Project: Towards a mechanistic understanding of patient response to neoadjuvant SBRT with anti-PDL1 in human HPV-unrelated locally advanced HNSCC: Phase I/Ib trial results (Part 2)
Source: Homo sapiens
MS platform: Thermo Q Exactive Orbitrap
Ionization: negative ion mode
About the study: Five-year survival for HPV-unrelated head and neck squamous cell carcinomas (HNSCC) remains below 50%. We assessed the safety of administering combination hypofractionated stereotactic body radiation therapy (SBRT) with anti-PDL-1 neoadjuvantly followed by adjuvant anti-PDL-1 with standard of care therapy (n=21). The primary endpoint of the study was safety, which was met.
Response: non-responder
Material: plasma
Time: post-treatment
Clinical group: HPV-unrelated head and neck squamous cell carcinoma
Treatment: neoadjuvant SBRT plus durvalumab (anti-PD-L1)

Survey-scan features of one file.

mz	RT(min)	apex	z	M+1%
132.922	4.23	3.8e4	-	-
231.937	4.23	2.7e4	-	-
149.034	4.23	2.0e4	-	-
156.004	4.23	7.5e3	-	-
141.984	4.23	7.4e3	-	-
209.067	4.23	6.7e3	-	-
122.974	4.24	6.8e3	-	-
115.002	4.24	9.6e3	-	-
122.043	4.24	7.3e3	-	-
190.887	4.24	6.6e3	-	-
130.956	4.24	5.8e3	-	-
176.935	4.26	8.5e3	-	-
138.055	4.26	7.9e3	-	-
152.082	4.26	6.7e3	-	-
144.044	4.27	8.9e3	-	-
214.939	4.28	6.4e3	-	-
125.023	4.28	6.1e3	-	-
172.141	4.29	5.8e3	-	-
131.045	4.30	1.0e4	-	-
167.045	4.31	1.4e4	-	-
156.997	4.31	8.8e3	-	-
92.013	4.31	6.6e3	-	-
123.007	4.31	5.8e3	-	-
128.009	4.31	5.7e3	-	-
218.963	4.31	5.0e3	-	-
109.022	4.31	4.5e3	-	-
115.002	4.32	9.0e3	-	-
106.048	4.32	6.9e3	-	-
131.045	4.33	1.1e4	-	-
139.039	4.33	6.3e3	-	-
111.038	4.33	5.6e3	-	-
207.051	4.33	4.9e3	-	-
180.859	4.34	7.4e3	-	-
83.012	4.34	6.8e3	-	-
152.885	4.34	6.1e3	-	-
346.055	4.34	6.0e3	-	-
118.028	4.34	5.3e3	-	-
344.998	4.35	6.1e3	-	-
190.928	4.35	7.4e3	-	-
130.086	4.35	6.9e3	-	-
166.025	4.36	6.2e3	-	-
212.849	4.36	5.4e3	-	-
96.976	4.38	2.9e4	-	-
115.002	4.38	1.0e4	-	-
189.041	4.38	4.8e3	-	-
130.094	4.38	4.3e3	-	-
145.014	4.39	5.6e3	-	-
93.020	4.39	5.4e3	-	-
148.014	4.41	6.5e3	-	-
144.065	4.41	6.2e3	-	-
121.014	4.41	5.6e3	-	-
219.175	4.41	3.8e3	-	-
79.016	4.42	4.2e3	-	-
198.905	4.43	5.5e3	-	-
110.974	4.44	7.7e3	-	-
177.859	4.44	5.7e3	-	-
174.860	4.44	5.2e3	-	-
83.049	4.44	4.8e3	-	-
152.885	4.44	6.3e3	-	-
127.995	4.44	4.5e3	-	-
106.016	4.44	4.3e3	-	-
161.082	4.46	4.3e3	-	-
131.035	4.47	1.8e4	-	-
145.024	4.47	5.7e3	-	-
160.934	4.47	5.3e3	-	-
163.050	4.47	5.1e3	-	-
121.059	4.47	4.6e3	-	-
213.149	4.48	6.5e3	-	-
123.007	4.48	5.5e3	-	-
196.072	4.48	5.3e3	-	-
128.009	4.48	5.2e3	-	-
141.984	4.48	4.9e3	-	-
190.887	4.48	3.8e3	-	-
131.045	4.49	9.2e3	-	-
93.000	4.49	5.0e3	-	-
136.897	4.51	8.0e3	-	-
143.035	4.51	6.4e3	-	-
172.061	4.53	4.9e3	-	-
155.946	4.53	3.6e3	-	-
131.045	4.54	9.0e3	-	-
161.912	4.54	5.9e3	-	-
209.067	4.54	5.4e3	-	-
131.035	4.54	1.6e4	-	-
143.035	4.54	7.7e3	-	-
129.988	4.54	6.9e3	-	-
120.895	4.54	6.1e3	-	-
199.097	4.54	4.7e3	-	-
184.072	4.54	4.3e3	-	-
134.023	4.54	3.9e3	-	-
131.045	4.56	9.9e3	-	-
83.049	4.56	5.6e3	-	-
130.094	4.56	5.3e3	-	-
155.035	4.56	3.9e3	-	-
138.018	4.57	8.9e3	-	-
76.011	4.57	4.5e3	-	-
133.998	4.58	4.8e3	-	-
201.904	4.58	4.8e3	-	-
150.961	4.58	4.2e3	-	-
118.925	4.59	4.2e4	-	-
178.902	4.59	6.6e3	-	-
152.034	4.59	6.6e3	-	-
189.041	4.59	5.6e3	-	-
141.984	4.59	5.3e3	-	-
206.897	4.59	4.3e3	-	-
180.972	4.59	4.3e3	-	-
79.016	4.60	6.0e3	-	-
163.025	4.60	4.6e3	-	-
153.054	4.61	5.3e3	-	-
128.009	4.61	5.3e3	-	-
198.904	4.61	5.1e3	-	-
194.988	4.61	4.2e3	-	-
153.041	4.63	6.3e3	-	-
143.035	4.63	6.3e3	-	-
346.055	4.63	5.8e3	-	-
106.048	4.63	5.1e3	-	-
127.995	4.63	4.6e3	-	-
145.097	4.63	4.6e3	-	-
134.023	4.63	3.6e3	-	-
131.045	4.63	9.7e3	-	-
106.003	4.63	6.8e3	-	-
164.010	4.64	5.5e3	-	-
150.001	4.64	5.1e3	-	-
269.212	4.64	3.8e3	-	-
129.037	4.65	3.9e3	-	-
166.025	4.66	6.1e3	-	-
131.035	4.67	2.0e4	-	-
144.044	4.67	5.6e3	-	-
124.058	4.68	5.5e3	-	-
172.105	4.68	5.4e3	-	-
202.072	4.68	5.2e3	-	-
182.988	4.68	4.8e3	-	-
219.175	4.68	4.2e3	-	-
100.014	4.69	5.1e3	-	-
139.075	4.69	4.7e3	-	-
198.905	4.69	3.5e3	-	-
131.045	4.70	1.1e4	-	-
122.974	4.71	4.4e3	-	-
391.021	4.71	4.1e3	-	-
118.925	4.72	3.3e4	-	-
168.988	4.72	5.1e3	-	-
186.077	4.72	5.0e3	-	-
180.972	4.72	4.7e3	-	-
163.050	4.72	4.2e3	-	-
143.007	4.73	4.9e3	-	-
137.071	4.74	5.2e3	-	-
184.072	4.74	4.8e3	-	-
142.974	4.74	4.8e3	-	-
163.025	4.74	4.2e3	-	-
160.938	4.74	3.9e3	-	-
110.968	4.75	5.1e3	-	-
143.035	4.75	5.1e3	-	-
157.024	4.75	4.8e3	-	-
142.995	4.75	4.8e3	-	-
122.966	4.75	4.2e3	-	-
178.962	4.75	3.6e3	-	-
118.925	4.76	3.5e4	-	-
190.061	4.76	5.0e3	-	-
254.961	4.77	4.5e3	-	-
505.987	4.79	5.8e3	-	-
148.039	4.79	5.5e3	-	-
134.023	4.79	5.5e3	-	-
153.054	4.79	5.4e3	-	-
159.939	4.79	3.6e3	-	-
156.055	4.80	5.1e3	-	-
163.050	4.80	4.0e3	-	-
131.035	4.80	1.3e4	-	-
106.016	4.82	5.7e3	-	-
79.016	4.82	5.6e3	-	-
145.024	4.82	5.4e3	-	-
178.902	4.82	5.2e3	-	-
269.212	4.82	4.3e3	-	-
306.960	4.82	3.9e3	-	-
118.925	4.83	2.9e4	-	-
133.998	4.83	6.4e3	-	-
100.014	4.83	5.4e3	-	-
133.014	4.83	4.8e3	-	-
93.019	4.83	4.4e3	-	-
166.025	4.85	6.3e3	-	-
102.001	4.85	4.5e3	-	-
164.082	4.86	5.7e3	-	-
131.035	4.88	1.9e4	-	-
150.001	4.88	6.6e3	-	-
158.089	4.88	6.1e3	-	-
172.105	4.88	6.1e3	-	-
160.938	4.88	5.6e3	-	-
122.966	4.88	5.3e3	-	-
150.961	4.88	5.3e3	-	-
118.028	4.88	5.0e3	-	-
156.029	4.88	5.0e3	-	-
183.066	4.88	4.9e3	-	-
181.072	4.88	4.9e3	-	-
149.936	4.88	4.8e3	-	-
144.065	4.88	4.8e3	-	-
118.925	4.89	3.6e4	-	-
168.077	4.89	7.5e3	-	-
209.067	4.89	6.5e3	-	-
201.077	4.89	5.4e3	-	-
142.974	4.89	4.5e3	-	-
140.009	4.89	4.0e3	-	-
156.000	4.89	5.9e3	-	-
236.870	4.89	5.0e3	-	-
180.972	4.89	4.2e3	-	-
138.018	4.90	9.7e3	-	-
131.035	4.91	1.2e4	-	-
92.963	4.92	4.6e3	-	-
144.044	4.93	4.7e3	-	-
165.066	4.93	4.6e3	-	-
217.072	4.94	4.7e3	-	-
131.035	4.97	1.3e4	-	-
